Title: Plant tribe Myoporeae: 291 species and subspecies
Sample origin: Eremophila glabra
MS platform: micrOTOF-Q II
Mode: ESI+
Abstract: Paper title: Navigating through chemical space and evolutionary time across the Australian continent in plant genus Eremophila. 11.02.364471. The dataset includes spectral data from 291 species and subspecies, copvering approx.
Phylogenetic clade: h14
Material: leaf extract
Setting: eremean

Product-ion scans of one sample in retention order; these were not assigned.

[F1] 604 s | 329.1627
145.0650 , 448
159.0803 , 792
171.0821 , 490
185.0991 , 452
187.0754 , 600
199.1122 , 478
211.1106 , 695
213.1257 , 510
225.1243 , 682
227.1071 , 720
255.1345 , 504
267.1757 , 655
313.1790 , 505
316.0587 , 999

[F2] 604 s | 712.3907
270.1165 , 36
313.3358 , 47
329.1739 , 999
330.1840 , 317
331.1890 , 884
331.3345 , 44
332.1924 , 168
347.1886 , 985
348.1838 , 274
349.2011 , 432
350.2077 , 85
364.2097 , 148
369.1597 , 138
539.3093 , 42

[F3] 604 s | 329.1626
159.0794 , 630
171.0796 , 478
187.0739 , 444
197.0962 , 672
199.1110 , 569
211.1098 , 898
213.0938 , 442
223.1101 , 694
225.1280 , 999
227.1085 , 864
239.1374 , 544
253.1257 , 481
267.1720 , 700
316.0560 , 753

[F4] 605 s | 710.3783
293.1655 , 22
313.1678 , 29
329.1730 , 959
329.2982 , 27
330.1803 , 147
331.1848 , 165
332.2016 , 24
347.1859 , 999
348.1883 , 285
349.1993 , 122
364.2166 , 83
365.1427 , 22
365.2072 , 42
435.2379 , 23

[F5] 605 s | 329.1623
159.0816 , 339
171.0802 , 334
197.0977 , 447
199.1096 , 450
209.0969 , 477
211.1120 , 999
212.1142 , 317
223.1119 , 327
225.1253 , 853
227.1062 , 562
253.1224 , 581
267.1746 , 672
268.1085 , 350
316.0573 , 445

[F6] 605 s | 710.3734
291.1323 , 17
311.1644 , 25
313.1739 , 17
329.1741 , 913
330.1761 , 189
331.1858 , 84
347.1837 , 999
348.1871 , 271
349.1982 , 70
364.2110 , 108
365.2158 , 35
366.2289 , 21
436.3927 , 20
659.5218 , 17

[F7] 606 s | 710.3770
267.1747 , 15
329.1743 , 904
330.1783 , 156
330.3116 , 14
331.1867 , 102
347.1840 , 999
348.1833 , 174
349.1952 , 54
350.2277 , 15
364.2124 , 107
365.2090 , 55
549.0444 , 17
622.3399 , 20
677.3723 , 15

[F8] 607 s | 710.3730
175.8639 , 28
311.1504 , 32
328.1757 , 29
329.1742 , 999
330.1765 , 159
330.2272 , 60
331.1835 , 84
347.1859 , 952
347.3558 , 24
348.1862 , 249
348.2465 , 52
349.1936 , 38
364.2126 , 85
365.2176 , 43

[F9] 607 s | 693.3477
173.1161 , 32
311.1640 , 86
329.1715 , 999
330.1814 , 150
330.2580 , 34
331.1832 , 62
347.1837 , 841
348.1877 , 104
349.1962 , 32
520.7531 , 34
674.2066 , 33

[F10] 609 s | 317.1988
113.0945 , 70
133.1046 , 62
159.0800 , 78
171.0825 , 77
184.0843 , 69
197.0976 , 144
198.0969 , 62
200.1199 , 91
211.1163 , 260
212.1193 , 62
213.1261 , 999
214.1324 , 194
229.1174 , 83
281.1975 , 108

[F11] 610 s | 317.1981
95.0879 , 37
171.0835 , 90
172.0847 , 47
197.0995 , 95
198.0991 , 53
199.1150 , 50
201.1285 , 43
211.1109 , 235
212.1158 , 99
213.1266 , 999
214.1323 , 174
225.1224 , 42
229.1220 , 88
281.1897 , 72

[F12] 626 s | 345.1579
69.0335 , 113
185.0904 , 126
197.0978 , 275
201.0852 , 137
213.0920 , 138
225.0926 , 228
241.0854 , 138
241.1220 , 113
243.1023 , 905
244.1038 , 195
245.1140 , 151
261.1130 , 999
262.1143 , 146
327.1533 , 142

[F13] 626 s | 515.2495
83.0547 , 85
199.1125 , 79
227.1462 , 237
229.1256 , 262
241.1209 , 129
255.1665 , 176
269.1850 , 106
297.1848 , 999
298.1898 , 267
299.1898 , 137
315.1962 , 578
316.2003 , 131
479.2367 , 76
497.2616 , 77

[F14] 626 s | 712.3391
229.1175 , 45
297.1851 , 386
298.1870 , 114
315.1985 , 999
316.1983 , 340
329.1704 , 44
331.1980 , 45
347.1900 , 50
367.1541 , 71
461.2504 , 52
497.2823 , 58
515.2658 , 239
515.3218 , 90
516.2675 , 84

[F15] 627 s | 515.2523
213.1272 , 86
215.1076 , 89
227.1048 , 68
227.1449 , 162
229.1218 , 233
241.1230 , 107
245.1527 , 70
255.1406 , 108
255.1706 , 156
269.1862 , 96
297.1855 , 999
298.1911 , 245
315.1964 , 466
316.1986 , 115

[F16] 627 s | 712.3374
229.1217 , 36
271.1301 , 28
297.1829 , 347
298.1884 , 93
315.1949 , 999
316.1962 , 209
317.1961 , 37
331.1938 , 59
332.1994 , 31
479.2458 , 62
497.2565 , 49
515.2643 , 195
516.2612 , 45
642.6703 , 32

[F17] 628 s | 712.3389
183.0603 , 25
255.1668 , 35
297.1822 , 279
298.1909 , 68
315.1954 , 999
316.1994 , 290
317.1957 , 33
331.1915 , 26
349.1917 , 23
461.2340 , 24
479.2967 , 27
497.2586 , 46
515.2665 , 195
516.2719 , 82

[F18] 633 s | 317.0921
109.0983 , 43
136.0147 , 71
147.0392 , 103
159.0811 , 43
171.0767 , 77
182.0255 , 101
188.1361 , 41
195.1061 , 52
197.0455 , 999
198.0460 , 171
201.1262 , 49

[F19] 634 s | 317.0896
119.0497 , 41
136.0091 , 33
147.0433 , 82
173.1292 , 27
175.0683 , 27
182.0238 , 112
197.0443 , 999
198.0465 , 137
199.1879 , 32
200.0258 , 29
287.1134 , 31
302.0493 , 36

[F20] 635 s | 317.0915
136.0133 , 21
145.1645 , 23
147.0461 , 105
148.0445 , 28
164.0078 , 43
175.1113 , 23
182.0170 , 128
183.0016 , 20
183.0312 , 21
197.0443 , 999
197.1488 , 23
198.0503 , 136
227.1465 , 24
288.2776 , 25

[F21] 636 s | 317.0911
136.0114 , 28
147.0442 , 62
160.1118 , 31
169.0560 , 21
171.0872 , 27
175.1181 , 46
182.0213 , 132
184.0166 , 27
197.0440 , 999
198.0489 , 129
198.1000 , 27
200.0269 , 23
201.1216 , 26
271.1989 , 25

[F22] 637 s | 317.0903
119.0505 , 23
123.0505 , 35
147.0466 , 53
164.0128 , 39
171.0825 , 28
173.0891 , 27
175.1089 , 75
176.1166 , 25
182.0209 , 107
197.0440 , 999
198.0464 , 123
271.0761 , 24
302.0818 , 23

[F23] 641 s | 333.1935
69.0681 , 251
109.1010 , 201
131.0885 , 162
145.0658 , 296
159.0813 , 999
171.0786 , 351
185.0925 , 373
187.0747 , 455
187.1154 , 167
199.0798 , 171
199.1117 , 202
213.0897 , 191
213.1255 , 209
257.1170 , 184

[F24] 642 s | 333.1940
69.0689 , 306
109.0995 , 183
131.0851 , 172
145.0662 , 465
157.0629 , 285
159.0827 , 999
160.0838 , 147
171.0855 , 256
175.0775 , 206
185.0972 , 265
187.0780 , 237
199.0765 , 200
199.1142 , 228
213.1217 , 331

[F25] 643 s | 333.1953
145.0646 , 391
159.0809 , 999
171.0795 , 388
173.0967 , 163
185.0956 , 326
187.0777 , 272
187.1080 , 260
189.0792 , 149
199.1147 , 231
203.0674 , 150
213.1249 , 320
215.0686 , 193
239.1049 , 169
269.1918 , 199

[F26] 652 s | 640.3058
99.0435 , 999
100.0473 , 174
171.0842 , 51
231.1579 , 76
303.1401 , 42
347.1725 , 48
375.1645 , 62
441.8969 , 43
623.3262 , 42

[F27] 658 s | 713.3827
243.1101 , 100
291.1345 , 114
297.1863 , 188
311.1629 , 251
315.1938 , 369
316.1994 , 105
329.1739 , 999
330.1772 , 136
331.1842 , 106
347.1890 , 576
348.1985 , 121
497.2457 , 97
515.3373 , 72
625.1552 , 84

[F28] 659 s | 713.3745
243.1024 , 135
259.0984 , 109
273.1198 , 117
291.1126 , 81
297.1860 , 117
311.1619 , 297
315.1961 , 276
316.1973 , 77
329.1739 , 999
330.1796 , 256
331.1837 , 155
332.1904 , 87
347.1823 , 718
348.1924 , 177

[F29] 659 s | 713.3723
243.1028 , 169
273.1252 , 59
291.1227 , 87
297.1983 , 90
311.1620 , 272
312.1796 , 85
315.1945 , 239
316.2032 , 92
329.1741 , 999
330.1819 , 203
330.3392 , 62
331.1855 , 139
347.1851 , 505
348.1830 , 209

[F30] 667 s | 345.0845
107.0861 , 999
109.1020 , 637
203.0655 , 345
205.0899 , 329
215.0649 , 296
229.0765 , 294
243.1046 , 226
261.1059 , 248
283.1748 , 206
299.1623 , 252
312.0588 , 898
313.0615 , 378
329.1745 , 329
330.0732 , 869
